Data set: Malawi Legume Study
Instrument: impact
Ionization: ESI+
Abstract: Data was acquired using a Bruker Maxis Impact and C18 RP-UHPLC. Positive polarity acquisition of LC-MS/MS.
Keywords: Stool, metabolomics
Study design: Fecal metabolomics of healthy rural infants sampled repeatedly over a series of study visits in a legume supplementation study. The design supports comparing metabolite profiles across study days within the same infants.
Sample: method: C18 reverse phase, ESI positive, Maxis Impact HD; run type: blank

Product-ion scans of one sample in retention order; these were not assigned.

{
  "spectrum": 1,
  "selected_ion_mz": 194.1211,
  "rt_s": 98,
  "mz_array": [194.119,135.046,170.976,134.101,170.955,188.974,132.959,144.024,176.923,151.951,129.160,169.957,177.097,190.993],
  "intensity_array": [100,19,13,12,11,9,8,8,8,7,6,6,6,6]
}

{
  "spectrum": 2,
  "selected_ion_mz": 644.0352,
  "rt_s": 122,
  "mz_array": [641.009,611.585,252.076,535.873,468.028,488.119,260.960,437.388,447.830,468.137,529.457,358.813,369.802,133.048],
  "intensity_array": [100,54,39,38,37,37,32,31,31,31,31,30,28,27]
}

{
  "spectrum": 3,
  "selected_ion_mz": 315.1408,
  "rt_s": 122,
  "mz_array": [149.060,150.064,105.034,291.906,200.031,188.977,107.083,106.033,243.036,303.189,89.965,187.136,177.021,313.209],
  "intensity_array": [100,19,16,14,12,12,11,9,9,9,8,8,7,7]
}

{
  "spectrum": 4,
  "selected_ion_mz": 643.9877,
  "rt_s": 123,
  "mz_array": [84.959,562.324,307.207,499.976,384.885,576.043,486.008,403.020,615.159,208.054,431.444,369.035,558.165,258.994],
  "intensity_array": [100,80,78,78,67,59,57,55,55,53,53,51,51,49]
}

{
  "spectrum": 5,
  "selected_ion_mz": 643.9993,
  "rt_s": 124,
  "mz_array": [602.022,379.965,308.865,349.978,288.967,407.033,458.000,501.373,349.722,394.853,297.878,641.467,369.022,441.038],
  "intensity_array": [100,88,61,58,56,56,56,53,51,47,46,44,42,42]
}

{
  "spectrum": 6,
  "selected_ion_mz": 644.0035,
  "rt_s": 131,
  "mz_array": [299.122,389.967,362.884,496.773,348.950,640.983,300.969,317.997,488.157,524.026,205.012,436.842,574.495,577.978],
  "intensity_array": [100,97,90,80,78,78,75,75,72,72,67,65,65,63]
}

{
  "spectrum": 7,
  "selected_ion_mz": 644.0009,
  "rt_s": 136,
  "mz_array": [622.027,340.860,429.034,517.229,556.595,429.898,129.056,152.040,399.007,603.033,485.798,554.082,460.793,227.918],
  "intensity_array": [100,75,69,63,62,58,52,52,50,50,48,48,46,44]
}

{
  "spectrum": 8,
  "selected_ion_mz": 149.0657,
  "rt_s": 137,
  "mz_array": [105.033,122.021,81.016,117.011,130.085,78.998,104.006],
  "intensity_array": [100,48,41,32,32,26,19]
}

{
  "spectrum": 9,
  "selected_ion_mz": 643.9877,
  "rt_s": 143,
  "mz_array": [537.094,403.879,580.928,356.926,640.997,594.568,521.045,556.374,417.843,302.212,517.997,373.082,376.870,381.743],
  "intensity_array": [100,97,94,92,86,78,72,67,64,61,61,58,58,58]
}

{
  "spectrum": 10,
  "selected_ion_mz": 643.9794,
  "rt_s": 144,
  "mz_array": [641.014,481.366,551.529,497.185,405.899,466.889,216.974,324.769,561.627,420.083,459.838,356.032,279.021,489.815],
  "intensity_array": [100,89,89,87,78,72,70,65,65,59,59,57,52,52]
}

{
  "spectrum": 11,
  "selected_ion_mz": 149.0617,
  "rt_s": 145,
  "mz_array": [149.060,105.033,130.012,146.033,125.037,122.020,135.993,132.003,112.078,129.932,134.010],
  "intensity_array": [100,25,14,9,9,9,8,7,6,5,5]
}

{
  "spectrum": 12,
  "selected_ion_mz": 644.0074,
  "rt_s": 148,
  "mz_array": [644.012,248.887,370.901,553.452,195.081,556.142,125.990,397.945,455.916,238.950,474.674,517.913,291.948,339.080],
  "intensity_array": [100,15,13,12,12,12,10,10,9,9,9,8,7,7]
}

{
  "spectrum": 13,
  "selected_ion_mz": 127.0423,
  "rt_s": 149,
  "mz_array": [127.039,84.959,99.005,98.099,102.969,120.981],
  "intensity_array": [100,53,7,5,5,5]
}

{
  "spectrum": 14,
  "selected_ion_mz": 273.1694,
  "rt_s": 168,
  "mz_array": [273.167,160.047,84.959,271.129,152.989,167.101,172.960,233.037,190.117,261.066,183.993,157.048,214.155,239.135],
  "intensity_array": [100,7,7,6,6,6,6,6,6,6,5,5,4,4]
}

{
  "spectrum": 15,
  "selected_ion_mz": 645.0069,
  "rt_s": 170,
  "mz_array": [539.466,489.941,125.033,432.151,391.215,439.237,480.671,493.367,642.356,438.195,641.648,423.017,528.616,541.229],
  "intensity_array": [100,71,65,62,54,54,52,50,44,42,42,40,40,40]
}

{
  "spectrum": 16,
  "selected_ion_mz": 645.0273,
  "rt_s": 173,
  "mz_array": [463.267,495.304,356.377,291.041,414.963,481.912,535.051,603.090,125.031,424.188,449.032,564.156,262.107,428.999],
  "intensity_array": [100,86,84,73,73,73,65,65,62,62,62,62,59,59]
}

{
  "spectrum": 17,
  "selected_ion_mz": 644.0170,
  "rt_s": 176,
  "mz_array": [540.142,337.117,358.376,523.145,602.023,546.572,424.443,561.612,208.040,524.017,367.967,189.929,560.486,210.010],
  "intensity_array": [100,87,80,78,76,69,64,64,62,62,60,58,58,56]
}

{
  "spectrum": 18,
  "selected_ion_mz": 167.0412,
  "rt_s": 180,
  "mz_array": [84.959,162.009,143.996,151.013,164.023,105.037,138.989,124.080,144.080,102.972,138.102,150.063],
  "intensity_array": [100,40,28,17,14,8,8,7,7,6,6,5]
}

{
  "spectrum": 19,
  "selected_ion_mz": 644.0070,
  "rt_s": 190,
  "mz_array": [644.008,294.920,481.438,427.952,438.861,572.969,641.500,497.194,208.926,296.826,470.256,394.868,640.699,267.060],
  "intensity_array": [100,10,10,9,8,8,8,8,8,7,7,7,7,7]
}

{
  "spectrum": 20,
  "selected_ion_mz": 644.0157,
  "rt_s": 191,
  "mz_array": [644.011,596.109,505.131,95.085,257.928,398.024,540.770,371.206,400.785,317.126,332.017,440.486,145.028,433.783],
  "intensity_array": [100,11,10,9,9,9,9,9,9,8,8,8,7,7]
}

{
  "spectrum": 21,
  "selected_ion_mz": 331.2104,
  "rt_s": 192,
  "mz_array": [331.209,149.060,329.193,150.063,257.050,170.007,236.796,300.061,290.996,157.044,250.944,291.110,211.003,305.986],
  "intensity_array": [100,14,9,5,3,2,2,2,2,2,2,2,2,2]
}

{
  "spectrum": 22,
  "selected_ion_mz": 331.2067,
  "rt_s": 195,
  "mz_array": [331.209,149.060,329.196,209.985,289.129,148.937,163.982,107.048,150.061,189.046,144.986,291.026,177.021,247.900],
  "intensity_array": [100,22,11,7,5,5,5,4,4,4,4,4,3,3]
}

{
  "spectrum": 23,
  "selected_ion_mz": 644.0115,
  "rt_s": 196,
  "mz_array": [644.012,408.153,446.406,410.896,153.102,499.522,641.018,238.092,470.807,122.992,602.007,179.021,501.270,508.869],
  "intensity_array": [100,13,13,11,11,10,9,9,9,9,9,8,8,8]
}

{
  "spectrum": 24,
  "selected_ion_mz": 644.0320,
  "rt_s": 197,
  "mz_array": [336.848,531.328,424.443,201.961,640.999,296.883,380.878,593.551,450.376,510.503,566.042,312.962,481.201,499.136],
  "intensity_array": [100,79,77,74,74,72,70,70,67,65,65,63,63,63]
}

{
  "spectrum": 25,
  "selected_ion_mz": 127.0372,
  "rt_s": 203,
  "mz_array": [127.038,84.960,102.969,85.941,102.938,104.952,82.065,115.942],
  "intensity_array": [100,52,21,7,6,6,5,5]
}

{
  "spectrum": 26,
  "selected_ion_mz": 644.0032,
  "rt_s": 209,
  "mz_array": [204.063,641.791,371.283,433.768,270.862,546.551,219.018,233.132,451.865,110.973,445.220,451.735,459.982,540.908],
  "intensity_array": [100,90,85,80,78,70,68,65,65,62,58,58,58,58]
}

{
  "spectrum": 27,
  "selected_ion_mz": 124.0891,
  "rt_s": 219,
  "mz_array": [124.088,84.960],
  "intensity_array": [100,7]
}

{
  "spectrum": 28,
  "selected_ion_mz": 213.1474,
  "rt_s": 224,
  "mz_array": [213.145,102.968,173.031,83.015,175.059,120.083,131.003,149.923,161.015,194.104,84.960,162.014,163.026,207.024],
  "intensity_array": [100,16,11,11,10,9,9,8,7,7,7,7,7,6]
}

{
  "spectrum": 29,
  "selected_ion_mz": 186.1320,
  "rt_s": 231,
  "mz_array": [163.115,181.126,164.116,186.132,162.008,84.960,145.106,127.092,143.999,128.072,145.055,177.022,158.980,159.004],
  "intensity_array": [100,51,32,27,26,24,23,17,15,14,14,12,11,10]
}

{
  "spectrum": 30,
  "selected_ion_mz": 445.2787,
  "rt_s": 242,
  "mz_array": [445.275,443.341,215.030,421.107,231.033,179.111,183.980,79.060,202.996,228.063,227.130,261.152,294.935,274.083],
  "intensity_array": [100,15,13,12,11,10,10,9,9,9,8,8,8,8]
}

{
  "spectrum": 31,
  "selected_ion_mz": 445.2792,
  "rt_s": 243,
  "mz_array": [445.278,376.892,85.065,190.968,298.082,341.202,89.107,425.344,295.876,384.434,345.974,282.994,288.901,346.426],
  "intensity_array": [100,10,8,8,8,8,8,8,7,7,6,6,6,6]
}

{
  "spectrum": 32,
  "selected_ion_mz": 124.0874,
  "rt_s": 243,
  "mz_array": [124.087,84.959,110.977],
  "intensity_array": [100,11,11]
}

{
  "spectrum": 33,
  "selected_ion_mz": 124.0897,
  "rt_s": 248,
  "mz_array": [124.087,84.959,109.020,83.058],
  "intensity_array": [100,6,5,3]
}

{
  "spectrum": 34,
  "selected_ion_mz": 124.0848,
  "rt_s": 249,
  "mz_array": [124.087,84.958],
  "intensity_array": [100,4]
}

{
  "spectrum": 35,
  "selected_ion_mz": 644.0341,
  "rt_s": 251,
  "mz_array": [616.792,522.446,474.935,564.904,208.236,262.067,369.935,525.018,428.825,454.857,273.117,614.016,461.284,486.810],
  "intensity_array": [100,83,77,77,69,63,63,60,56,56,54,54,52,52]
}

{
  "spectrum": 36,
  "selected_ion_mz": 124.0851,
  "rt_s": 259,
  "mz_array": [124.087,97.026,95.047],
  "intensity_array": [100,5,4]
}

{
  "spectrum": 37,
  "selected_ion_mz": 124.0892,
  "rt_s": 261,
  "mz_array": [124.087,107.063,102.965],
  "intensity_array": [100,11,8]
}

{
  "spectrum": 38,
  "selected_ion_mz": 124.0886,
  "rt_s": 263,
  "mz_array": [124.088,84.054,109.028,121.053,98.131,84.958],
  "intensity_array": [100,8,7,7,5,5]
}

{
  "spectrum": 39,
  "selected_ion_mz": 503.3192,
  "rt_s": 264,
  "mz_array": [503.321,208.069,352.127,408.134,396.994,446.147,481.145,130.052,446.934,222.992,496.794,420.192,157.102,244.071],
  "intensity_array": [100,9,8,7,7,7,7,6,6,6,6,6,5,5]
}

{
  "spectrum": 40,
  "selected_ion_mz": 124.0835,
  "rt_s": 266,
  "mz_array": [79.054,98.021,107.049],
  "intensity_array": [100,64,57]
}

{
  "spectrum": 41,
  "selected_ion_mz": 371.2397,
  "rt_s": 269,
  "mz_array": [371.243,348.007,347.023,360.020,357.040,308.004,345.849,225.992,358.012,369.347,142.930,168.023,328.772,116.072],
  "intensity_array": [100,16,12,9,8,8,8,8,8,7,7,7,7,6]
}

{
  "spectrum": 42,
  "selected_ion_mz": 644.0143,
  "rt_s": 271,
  "mz_array": [644.006,209.907,622.028,337.207,499.521,564.042,168.987,202.980,270.984,410.924,426.086,395.982,417.850,233.981],
  "intensity_array": [100,11,9,9,9,9,8,8,8,8,8,8,8,8]
}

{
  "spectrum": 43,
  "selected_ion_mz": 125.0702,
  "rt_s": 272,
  "mz_array": [84.959,98.017,102.969,97.028,108.046,84.043,83.060,102.021],
  "intensity_array": [100,68,44,42,39,32,27,27]
}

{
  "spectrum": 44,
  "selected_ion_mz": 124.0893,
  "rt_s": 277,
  "mz_array": [124.087,84.042,80.048],
  "intensity_array": [100,6,5]
}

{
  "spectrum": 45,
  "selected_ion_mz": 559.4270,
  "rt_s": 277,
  "mz_array": [541.399,542.406,117.092,175.132,559.428,236.925,514.753,101.092,115.079,229.154,414.858,291.213,337.112,130.063],
  "intensity_array": [100,67,62,59,47,30,29,28,27,25,25,24,24,23]
}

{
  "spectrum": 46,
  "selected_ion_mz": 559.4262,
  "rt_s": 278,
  "mz_array": [541.400,117.093,175.134,455.973,479.490,542.413,291.217,454.024,159.113,376.867,386.974,240.153,218.986,240.915],
  "intensity_array": [100,55,41,41,41,39,38,37,36,36,36,34,33,33]
}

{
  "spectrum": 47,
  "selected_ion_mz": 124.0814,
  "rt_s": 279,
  "mz_array": [106.002,84.947],
  "intensity_array": [100,94]
}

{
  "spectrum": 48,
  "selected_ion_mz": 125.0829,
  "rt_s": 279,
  "mz_array": [84.960,120.965,102.951],
  "intensity_array": [100,27,24]
}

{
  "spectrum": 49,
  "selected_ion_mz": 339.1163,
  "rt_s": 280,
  "mz_array": [337.104,308.689,157.012,95.017,277.217,171.994,177.805,262.041,271.130,95.087,337.295,265.243,245.153,272.946],
  "intensity_array": [100,7,7,6,6,6,6,6,6,5,5,5,4,4]
}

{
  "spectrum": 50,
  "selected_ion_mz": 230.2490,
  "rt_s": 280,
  "mz_array": [230.253,193.156,98.998,123.082,209.040,212.237,207.001,97.992],
  "intensity_array": [100,11,9,9,7,7,6,5]
}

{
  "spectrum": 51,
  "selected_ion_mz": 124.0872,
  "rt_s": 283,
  "mz_array": [124.087,123.094],
  "intensity_array": [100,11]
}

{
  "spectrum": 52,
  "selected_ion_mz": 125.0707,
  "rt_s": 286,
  "mz_array": [84.958,102.955],
  "intensity_array": [100,26]
}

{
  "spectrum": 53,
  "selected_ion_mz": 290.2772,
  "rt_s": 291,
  "mz_array": [242.251,118.085,174.031,120.984,259.134,98.985,243.133,262.985,167.003,231.118,190.848,244.028,191.104],
  "intensity_array": [100,61,49,34,33,30,29,28,25,25,23,23,20]
}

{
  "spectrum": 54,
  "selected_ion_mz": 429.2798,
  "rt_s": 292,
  "mz_array": [429.283,219.113,255.057,217.088,118.088,426.992,186.129,243.033,382.089,407.658,133.102,232.046,255.028,324.009],
  "intensity_array": [100,6,6,5,5,5,4,4,4,4,4,4,4,4]
}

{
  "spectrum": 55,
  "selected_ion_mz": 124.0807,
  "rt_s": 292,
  "mz_array": [83.060,84.958],
  "intensity_array": [100,72]
}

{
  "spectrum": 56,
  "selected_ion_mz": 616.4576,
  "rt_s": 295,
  "mz_array": [540.007,245.944,287.947,477.986,309.953,331.953,117.093,351.961,214.999,274.933,289.944,206.972,248.915,250.922],
  "intensity_array": [100,87,81,71,64,53,50,46,45,44,43,40,34,34]
}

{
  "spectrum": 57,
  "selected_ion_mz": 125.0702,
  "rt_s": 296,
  "mz_array": [102.972,84.960],
  "intensity_array": [100,37]
}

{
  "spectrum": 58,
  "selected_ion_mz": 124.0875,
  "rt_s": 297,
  "mz_array": [124.087,108.947,83.059,84.041],
  "intensity_array": [100,3,3,2]
}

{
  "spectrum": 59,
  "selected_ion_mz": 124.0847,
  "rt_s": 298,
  "mz_array": [124.088,113.963,122.075,107.061,95.087],
  "intensity_array": [100,4,3,3,3]
}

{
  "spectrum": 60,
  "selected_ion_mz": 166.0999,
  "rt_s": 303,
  "mz_array": [166.098,124.087,84.959,144.001,102.973,122.087,126.988,126.077,151.014,95.049,125.092,88.952,147.110,140.084],
  "intensity_array": [100,72,64,27,26,10,8,7,7,7,7,6,6,6]
}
